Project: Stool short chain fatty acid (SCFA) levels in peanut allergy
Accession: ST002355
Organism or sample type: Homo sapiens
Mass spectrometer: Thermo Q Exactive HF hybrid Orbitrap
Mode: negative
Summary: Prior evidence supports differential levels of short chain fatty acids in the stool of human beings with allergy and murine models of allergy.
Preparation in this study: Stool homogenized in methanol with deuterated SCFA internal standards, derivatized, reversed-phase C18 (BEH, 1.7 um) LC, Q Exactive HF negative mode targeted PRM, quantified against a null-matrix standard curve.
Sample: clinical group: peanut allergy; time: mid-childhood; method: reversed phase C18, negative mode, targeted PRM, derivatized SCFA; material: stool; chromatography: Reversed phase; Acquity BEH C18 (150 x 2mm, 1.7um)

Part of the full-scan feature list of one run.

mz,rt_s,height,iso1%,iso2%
191.931,279,8.4e3,-,-
227.039,279,6.1e3,-,-
358.811,279,5.5e3,-,-
215.926,279,5.4e3,-,-
160.915,279,5.2e3,-,-
366.888,279,4.8e3,-,-
215.092,279,4.7e3,-,-
170.833,280,7.5e3,-,-
248.909,280,5.3e3,-,-
249.919,280,5.0e3,-,-
157.862,280,4.6e3,-,-
227.913,280,4.0e3,-,-
222.916,280,1.0e4,-,-
353.857,280,1.0e4,-,-
244.948,280,4.8e3,-,-
157.872,280,1.0e4,-,-
176.951,280,9.5e3,-,-
333.930,280,4.3e3,-,-
235.862,281,1.7e4,-,-
208.973,281,5.8e3,-,-
204.937,281,4.7e3,-,-
248.891,281,4.6e3,-,-
171.831,281,7.2e3,-,-
291.989,281,6.4e3,-,-
211.914,281,5.2e3,-,-
158.014,281,5.1e3,-,-
405.877,281,5.3e3,-,-
346.802,281,5.2e3,-,-
269.926,281,4.5e3,-,-
341.966,282,5.7e3,-,-
191.928,282,5.4e3,-,-
224.913,282,4.8e3,-,-
181.931,282,4.6e3,-,-
187.097,282,1.0e4,-,-
369.844,282,6.0e3,-,-
215.926,282,4.9e3,-,-
342.844,282,4.5e3,-,-
372.904,282,8.8e3,-,-
154.898,282,5.9e3,-,-
255.882,282,5.4e3,-,-
241.900,282,5.2e3,-,-
393.850,282,5.2e3,-,-
277.907,282,4.9e3,-,-
235.990,283,1.7e4,-,-
207.984,283,8.4e3,-,-
174.997,283,8.1e3,-,-
160.915,283,6.3e3,-,-
252.884,283,5.2e3,-,-
214.033,283,5.2e3,-,-
241.914,283,5.9e3,-,-
210.950,283,4.9e3,-,-
460.001,283,1.9e4,-,-
155.931,283,5.9e3,-,-
247.963,283,4.4e3,-,-
154.973,284,2.1e4,-,-
368.091,284,2.0e4,-,-
458.004,284,1.7e4,-,-
353.857,284,1.0e4,-,-
436.976,284,7.5e3,-,-
494.982,284,6.2e3,-,-
336.891,284,6.1e3,-,-
209.076,284,4.8e3,-,-
255.951,284,4.5e3,-,-
399.002,284,1.6e4,-,-
494.972,284,8.3e3,-,-
492.975,284,7.9e3,-,-
191.930,284,6.9e3,-,-
287.913,284,6.7e3,-,-
189.921,284,6.3e3,-,-
249.030,284,6.3e3,-,-
299.842,284,5.0e3,-,-
181.917,284,4.9e3,-,-
251.079,284,2.7e4,-,-
365.072,284,1.6e4,-,-
181.154,284,9.3e3,-,-
272.037,284,6.6e3,-,-
498.972,284,6.1e3,-,-
227.039,284,6.0e3,-,-
246.029,284,6.0e3,-,-
320.887,284,8.2e3,-,-
228.983,284,7.2e3,-,-
492.985,284,6.6e3,-,-
259.910,284,5.9e3,-,-
173.118,284,5.9e3,-,-
289.890,284,4.7e3,-,-
398.008,285,8.0e3,-,-
166.926,285,6.1e3,-,-
327.921,285,4.9e3,-,-
170.870,285,4.5e3,-,-
157.872,285,7.5e3,-,-
303.932,285,6.9e3,-,-
195.060,285,6.8e3,-,-
405.877,285,4.6e3,-,-
278.040,285,1.2e4,-,-
387.834,285,4.4e3,-,-
198.922,286,1.6e4,-,-
427.147,286,1.6e4,-,-
179.034,286,5.7e3,-,-
171.831,286,5.5e3,-,-
240.126,286,5.8e3,-,-
